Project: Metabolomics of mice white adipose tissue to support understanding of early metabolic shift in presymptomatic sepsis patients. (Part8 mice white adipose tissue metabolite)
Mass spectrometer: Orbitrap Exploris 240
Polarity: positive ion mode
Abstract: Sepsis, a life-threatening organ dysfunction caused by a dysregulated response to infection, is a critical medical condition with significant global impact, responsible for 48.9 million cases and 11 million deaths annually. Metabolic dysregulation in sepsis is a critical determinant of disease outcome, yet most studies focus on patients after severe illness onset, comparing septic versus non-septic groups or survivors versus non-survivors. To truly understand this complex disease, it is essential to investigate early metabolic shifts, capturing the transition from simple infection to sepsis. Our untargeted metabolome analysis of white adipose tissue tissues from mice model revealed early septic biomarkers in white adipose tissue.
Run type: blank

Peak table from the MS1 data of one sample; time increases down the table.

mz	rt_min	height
297.279	10.01	7.1e4
446.802	10.01	6.4e4
609.881	10.01	6.4e4
495.224	10.02	7.9e4
230.183	10.02	7.4e4
244.227	10.02	7.2e4
400.342	10.04	1.5e5
358.241	10.04	1.4e5
491.374	10.04	1.2e5
348.274	10.04	8.3e4
109.065	10.04	8.1e4
491.309	10.04	7.6e4
287.149	10.04	7.4e4
244.191	10.04	7.3e4
139.075	10.04	7.2e4
70.073	10.04	6.1e4
294.240	10.05	3.3e5
367.251	10.05	1.7e5
359.243	10.05	9.6e4
350.326	10.05	6.5e4
119.086	10.05	5.5e4
353.230	10.06	3.2e5
193.970	10.06	7.1e4
361.222	10.06	7.0e4
579.362	10.06	6.8e4
295.226	10.06	6.2e4
313.310	10.06	5.9e4
268.227	10.07	8.3e4
482.405	10.07	8.1e4
135.102	10.07	7.3e4
103.050	10.07	7.0e4
114.055	10.07	5.6e4
503.799	10.07	5.4e4
469.296	10.08	9.6e4
438.379	10.09	8.4e4
213.160	10.09	7.3e4
257.248	10.09	6.6e4
653.407	10.09	5.6e4
313.177	10.11	7.4e4
549.918	10.12	1.4e5
183.174	10.12	9.1e4
397.272	10.12	8.6e4
127.075	10.12	7.6e4
111.080	10.12	7.4e4
125.032	10.12	7.0e4
253.946	10.12	6.8e4
300.289	10.12	6.4e4
694.496	10.13	1.6e5
98.079	10.13	8.5e4
287.269	10.13	7.3e4
369.384	10.13	6.6e4
85.101	10.13	6.5e4
360.362	10.14	1.7e5
135.117	10.14	7.9e4
106.086	10.14	5.8e4
549.416	10.15	2.2e5
309.240	10.15	1.1e5
315.134	10.15	8.0e4
420.319	10.15	7.7e4
239.200	10.15	7.4e4
285.298	10.15	6.8e4
250.214	10.16	1.7e5
121.101	10.16	6.8e4
434.853	10.16	6.6e4
150.112	10.16	6.2e4
281.912	10.17	8.4e4
469.361	10.17	6.3e4
512.795	10.18	8.6e4
380.337	10.18	7.7e4
202.144	10.18	6.1e4
489.315	10.18	5.9e4
321.240	10.19	1.3e5
528.767	10.19	7.6e4
253.142	10.19	7.3e4
131.070	10.19	6.9e4
132.102	10.19	6.0e4
336.311	10.19	5.9e4
347.125	10.20	7.3e4
337.272	10.20	7.2e4
187.096	10.22	6.4e4
387.322	10.23	1.1e5
542.426	10.23	1.1e5
99.080	10.23	7.4e4
207.159	10.23	7.2e4
760.463	10.24	1.2e5
521.829	10.24	8.3e4
365.303	10.24	5.9e4
498.400	10.25	9.7e4
193.143	10.25	9.2e4
268.227	10.25	8.4e4
163.075	10.25	7.5e4
254.248	10.25	7.2e4
88.039	10.25	6.8e4
303.289	10.26	2.4e5
383.246	10.26	9.6e4
518.812	10.26	7.1e4
119.085	10.26	6.8e4
320.316	10.27	2.4e5
400.273	10.27	9.6e4
249.206	10.27	9.1e4
454.374	10.27	9.0e4
277.180	10.27	8.6e4
283.225	10.27	8.5e4
579.362	10.27	8.1e4
350.947	10.27	7.4e4
556.442	10.27	6.7e4
385.154	10.28	4.3e5
394.214	10.28	1.3e5
311.295	10.28	1.2e5
527.904	10.28	1.1e5
410.347	10.28	9.7e4
322.295	10.28	9.5e4
190.988	10.28	7.3e4
609.881	10.28	7.1e4
129.048	10.28	6.6e4
257.247	10.28	6.5e4
507.793	10.28	5.8e4
305.269	10.29	1.5e5
281.209	10.29	1.0e5
253.180	10.29	8.6e4
495.224	10.29	8.3e4
267.231	10.29	8.1e4
278.247	10.29	6.4e4
325.235	10.30	1.0e5
284.267	10.30	9.5e4
187.133	10.30	8.5e4
716.437	10.30	8.2e4
213.160	10.30	8.1e4
352.246	10.30	6.6e4
527.403	10.32	1.8e5
631.393	10.32	8.6e4
85.101	10.32	7.5e4
649.303	10.32	7.4e4
564.359	10.32	6.9e4
199.133	10.32	6.7e4
672.411	10.32	5.9e4
89.964	10.32	5.8e4
609.380	10.33	1.2e5
84.044	10.33	8.6e4
399.271	10.33	8.1e4
225.185	10.33	7.3e4
637.468	10.33	6.1e4
289.274	10.33	6.0e4
446.801	10.33	5.5e4
557.348	10.34	7.4e4
88.022	10.34	5.9e4
153.127	10.35	6.7e4
174.962	10.35	6.5e4
150.112	10.35	6.1e4
87.085	10.36	1.0e5
183.138	10.36	7.9e4
288.289	10.36	6.8e4
315.134	10.37	7.0e4
93.070	10.37	6.4e4
152.969	10.37	5.5e4
318.264	10.38	8.9e4
491.309	10.38	8.3e4
469.295	10.38	8.3e4
323.916	10.38	8.0e4
148.097	10.38	7.8e4
555.354	10.38	6.9e4
472.780	10.39	6.7e4
184.133	10.39	6.2e4
532.710	10.39	5.2e4
258.214	10.40	9.4e4
485.356	10.40	7.4e4
513.322	10.40	7.2e4
528.768	10.40	6.7e4
431.777	10.40	5.9e4
321.240	10.41	8.2e4
244.191	10.41	8.1e4
180.102	10.41	6.9e4
129.048	10.41	6.7e4
517.779	10.41	6.5e4
615.455	10.41	6.1e4
463.844	10.41	5.8e4
283.263	10.44	3.9e5
571.429	10.44	8.0e4
649.304	10.44	7.5e4
291.195	10.44	7.4e4
197.117	10.44	7.1e4
193.970	10.44	7.1e4
200.164	10.44	6.9e4
326.147	10.44	6.4e4
99.080	10.45	8.3e4
265.253	10.45	7.8e4
297.279	10.45	7.7e4
399.347	10.45	6.3e4
444.299	10.46	3.7e5
347.315	10.46	2.1e5
355.070	10.46	9.3e4
441.330	10.46	9.3e4
177.956	10.46	8.4e4
440.267	10.46	7.6e4
135.117	10.46	7.4e4
185.154	10.46	6.2e4
624.237	10.46	6.2e4
103.050	10.46	6.2e4
135.102	10.46	5.8e4
195.101	10.46	5.4e4
449.254	10.47	3.2e5
487.210	10.47	2.5e5
403.127	10.47	1.8e5
296.899	10.47	8.2e4
313.177	10.47	7.7e4
481.817	10.47	7.0e4
331.889	10.47	5.5e4
573.359	10.48	5.9e4
119.086	10.48	5.7e4
776.573	10.49	1.0e5
760.463	10.49	9.3e4
246.862	10.49	8.6e4
67.054	10.49	7.4e4
143.070	10.49	7.3e4
281.912	10.49	6.8e4
152.969	10.49	6.7e4
257.247	10.49	6.3e4
237.185	10.49	6.3e4
503.799	10.49	5.2e4
72.044	10.50	8.2e4
168.102	10.50	6.4e4
193.159	10.50	5.8e4
228.232	10.51	3.9e5
415.211	10.51	7.4e4
733.551	10.51	6.8e4
148.097	10.51	6.0e4
314.268	10.54	1.7e5
619.527	10.54	7.4e4
285.298	10.54	7.2e4
399.347	10.54	7.1e4
347.125	10.54	6.3e4
614.484	10.54	5.8e4
505.892	10.55	9.0e4
174.962	10.55	7.7e4
422.311	10.55	6.5e4
139.075	10.55	6.4e4
644.495	10.56	3.7e5
564.359	10.56	8.2e4
143.107	10.56	7.0e4
434.852	10.56	6.5e4
543.842	10.57	9.4e4
213.185	10.57	7.9e4
512.795	10.57	7.8e4
215.126	10.57	6.9e4
402.358	10.57	6.1e4
279.232	10.58	1.6e5
230.183	10.58	8.4e4
261.221	10.58	7.2e4
413.324	10.59	9.6e4
258.243	10.59	8.0e4
493.280	10.60	3.2e5
250.086	10.60	2.9e5
531.237	10.60	1.8e5
505.390	10.60	1.3e5
384.193	10.60	1.3e5
391.342	10.60	1.3e5
193.122	10.60	7.6e4
615.455	10.60	6.9e4
291.195	10.60	6.2e4
515.262	10.61	3.4e5
241.216	10.61	1.8e5
362.211	10.61	1.7e5
463.342	10.61	1.0e5
535.335	10.61	1.0e5
701.409	10.61	1.0e5
507.793	10.61	7.8e4
277.180	10.61	7.8e4
183.138	10.61	7.4e4
394.352	10.61	7.2e4
113.096	10.61	7.0e4
521.772	10.61	6.6e4
457.400	10.62	1.0e5
579.362	10.62	6.9e4
242.248	10.62	6.4e4
446.801	10.62	6.4e4
173.117	10.63	2.2e5
513.418	10.63	1.7e5
135.080	10.63	1.0e5
187.133	10.63	9.8e4
441.330	10.63	9.3e4
137.096	10.63	9.0e4
213.160	10.63	7.6e4
119.086	10.63	7.6e4
415.211	10.63	6.8e4
157.084	10.63	6.5e4
131.070	10.63	6.1e4
188.128	10.64	2.3e5
352.246	10.64	1.4e5
341.209	10.64	1.3e5
189.112	10.64	1.2e5
361.306	10.64	1.1e5
258.214	10.64	8.4e4
142.123	10.64	7.7e4
587.868	10.64	7.5e4
183.174	10.64	7.3e4
716.437	10.64	6.8e4
320.280	10.66	9.8e4
771.476	10.66	8.1e4
249.206	10.66	8.1e4
557.348	10.66	7.3e4
319.284	10.66	7.0e4
776.573	10.67	1.3e5
114.055	10.67	6.9e4
210.110	10.67	6.8e4
749.463	10.68	1.6e5
732.547	10.69	1.9e5
190.988	10.69	7.5e4
434.852	10.69	7.3e4
528.768	10.69	6.8e4
804.491	10.69	6.7e4
313.310	10.70	8.0e4
503.799	10.70	6.5e4
481.817	10.70	6.3e4
727.451	10.71	2.2e5
261.221	10.71	1.8e5
89.964	10.71	6.5e4
401.337	10.72	2.0e5
559.289	10.72	1.5e5
565.855	10.72	9.1e4
136.990	10.72	6.9e4
705.437	10.73	2.8e5
688.521	10.73	2.7e5
457.350	10.73	1.3e5
255.158	10.73	8.3e4
225.185	10.73	8.1e4
257.247	10.73	7.9e4
199.133	10.73	6.4e4
70.073	10.74	8.7e4
587.868	10.74	8.2e4
119.086	10.74	6.5e4
645.498	10.75	1.3e5
199.126	10.75	8.8e4
269.211	10.75	7.2e4
300.290	10.75	6.3e4
230.890	10.75	5.3e4
683.424	10.76	3.8e5
483.377	10.76	1.1e5
579.361	10.76	7.3e4
244.227	10.76	6.5e4
131.070	10.76	6.4e4
135.117	10.79	6.1e4
557.445	10.80	1.8e5
369.428	10.80	1.2e5
319.284	10.80	9.9e4
206.089	10.80	9.4e4
649.303	10.80	8.6e4
103.075	10.80	7.6e4
88.022	10.80	6.6e4
106.086	10.81	6.3e4
337.932	10.81	5.9e4
571.429	10.82	7.2e4
237.185	10.82	6.2e4
337.272	10.82	6.0e4
472.780	10.83	7.7e4
215.126	10.83	5.9e4
576.377	10.84	3.6e5
163.075	10.84	8.0e4
491.309	10.84	7.5e4
168.102	10.84	5.8e4
507.369	10.85	1.3e5
716.516	10.85	1.1e5
89.071	10.85	8.6e4
193.970	10.85	7.5e4
528.768	10.85	6.7e4
207.174	10.85	6.7e4
424.363	10.86	3.5e5
358.308	10.86	1.2e5
177.956	10.86	7.1e4
213.185	10.86	6.5e4
485.356	10.87	1.3e5
174.962	10.87	8.1e4
197.117	10.87	7.3e4
243.195	10.87	6.9e4
143.070	10.87	6.8e4
193.159	10.87	6.6e4
184.133	10.87	5.6e4
368.425	10.89	3.4e5
336.326	10.89	3.2e5
699.267	10.89	3.1e5
661.312	10.89	2.6e5
463.342	10.89	1.7e5
115.039	10.89	1.3e5
89.964	10.89	8.3e4
197.154	10.89	7.5e4
402.358	10.89	7.2e4
380.337	10.90	1.4e5
684.297	10.90	1.3e5
89.085	10.90	7.5e4
258.214	10.90	7.3e4
291.232	10.91	1.1e5
521.829	10.91	8.7e4
336.311	10.91	7.9e4
548.452	10.91	7.6e4
75.811	10.91	6.7e4
481.890	10.91	6.4e4
210.110	10.91	5.8e4
631.393	10.92	9.2e4
327.078	10.92	8.4e4
564.359	10.92	6.9e4
495.224	10.92	6.7e4
